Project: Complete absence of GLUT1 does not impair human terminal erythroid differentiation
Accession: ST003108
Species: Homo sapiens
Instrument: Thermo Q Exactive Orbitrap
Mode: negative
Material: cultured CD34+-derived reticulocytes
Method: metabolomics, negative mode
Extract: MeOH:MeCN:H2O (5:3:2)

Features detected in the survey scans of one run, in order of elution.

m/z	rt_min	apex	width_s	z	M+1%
283.155	1.72	6.7e3	5	-	-
165.055	1.72	5.5e3	4	-	-
285.171	1.72	5.2e3	7	-	-
150.946	1.72	3.6e3	13	-	-
194.923	1.72	3.4e3	12	-	-
299.150	1.72	2.9e3	4	-	-
217.144	1.72	2.9e3	4	-	-
273.171	1.72	2.8e3	7	-	-
151.075	1.72	2.4e3	4	-	-
463.113	1.72	2.4e3	13	-	-
173.117	1.73	5.4e4	4	1	11
197.020	1.73	5.0e4	2	-	-
149.060	1.73	3.6e4	2	-	-
227.128	1.73	2.9e4	4	-	-
309.171	1.73	2.3e4	3	-	-
191.107	1.73	2.0e4	3	-	-
127.111	1.73	8.4e3	4	-	-
163.112	1.73	7.9e3	2	-	-
127.075	1.73	6.8e3	11	-	-
297.171	1.73	6.1e3	5	-	-
207.138	1.73	6.0e3	4	-	-
101.059	1.73	5.5e3	9	-	-
148.948	1.73	5.4e3	13	-	-
271.155	1.73	5.4e3	6	-	-
251.128	1.73	4.6e3	5	-	-
205.086	1.73	4.4e3	2	-	-
129.003	1.73	3.9e3	13	-	-
124.039	1.73	2.7e3	12	-	-
311.150	1.73	2.4e3	4	-	-
225.007	1.73	3.1e4	4	-	-
239.128	1.73	1.1e4	4	-	-
315.181	1.73	1.1e4	3	-	-
76.968	1.73	8.2e3	3	-	-
195.138	1.73	6.9e3	3	-	-
183.138	1.73	3.6e3	4	-	-
237.149	1.73	3.5e3	4	-	-
299.186	1.73	2.8e3	5	-	-
341.160	1.73	2.7e3	5	-	-
134.972	1.73	2.5e3	7	-	-
228.160	1.74	3.8e4	2	-	-
187.133	1.74	3.3e4	4	-	-
253.144	1.74	2.3e4	4	-	-
224.092	1.74	1.7e4	2	-	-
247.137	1.74	9.1e3	3	-	-
193.090	1.74	5.3e3	3	-	-
164.926	1.74	5.1e3	14	-	-
277.144	1.75	5.4e4	2	-	-
197.118	1.75	1.7e4	5	-	-
335.101	1.75	1.2e4	3	-	-
206.944	1.75	1.0e4	11	-	-
745.138	1.75	8.2e3	34	-	-
253.105	1.75	6.1e3	6	-	-
226.965	1.75	5.9e3	16	-	-
257.175	1.75	5.6e3	6	-	-
156.920	1.75	4.8e3	10	-	-
177.094	1.75	4.7e3	2	-	-
208.920	1.75	4.4e3	6	-	-
175.968	1.75	3.7e3	6	-	-
161.934	1.75	3.0e3	7	-	-
180.925	1.75	3.0e3	3	-	-
129.015	1.75	2.9e3	4	-	-
497.167	1.76	5.8e4	2	-	-
243.160	1.76	5.3e4	2	-	-
241.144	1.76	3.6e4	4	1	13
519.149	1.76	1.8e4	2	-	-
162.967	1.76	1.2e4	42	-	-
157.068	1.76	1.1e4	5	-	-
744.140	1.76	1.0e4	77	-	-
265.142	1.76	9.0e3	2	-	-
259.155	1.76	8.0e3	6	-	-
197.154	1.76	6.4e3	5	-	-
206.897	1.76	6.3e3	13	-	-
155.143	1.76	5.2e3	4	-	-
295.155	1.76	4.9e3	3	-	-
127.013	1.76	4.9e3	10	-	-
226.986	1.76	4.5e3	6	-	-
138.909	1.76	4.5e3	23	-	-
232.965	1.76	4.3e3	6	-	-
304.964	1.76	3.5e3	8	-	-
269.176	1.76	3.5e3	3	-	-
250.144	1.76	2.8e3	4	-	-
206.928	1.76	2.7e3	4	-	-
267.123	1.77	2.3e4	2	-	-
211.133	1.77	2.3e4	4	-	-
307.052	1.77	1.7e4	7	-	-
122.023	1.77	8.7e3	25	-	-
261.153	1.77	8.6e3	3	-	-
223.134	1.77	7.8e3	5	-	-
357.003	1.77	7.5e3	6	-	-
321.068	1.77	5.8e3	6	-	-
209.154	1.77	4.9e3	5	-	-
309.050	1.77	4.6e3	5	-	-
161.063	1.77	4.0e3	4	-	-
94.979	1.78	4.8e4	55	-	-
201.112	1.78	2.7e4	3	-	-
118.925	1.78	2.0e4	4	-	-
201.149	1.78	2.0e4	3	-	-
175.078	1.78	1.9e4	5	-	-
261.059	1.78	1.8e4	6	-	-
93.000	1.78	1.7e4	9	-	-
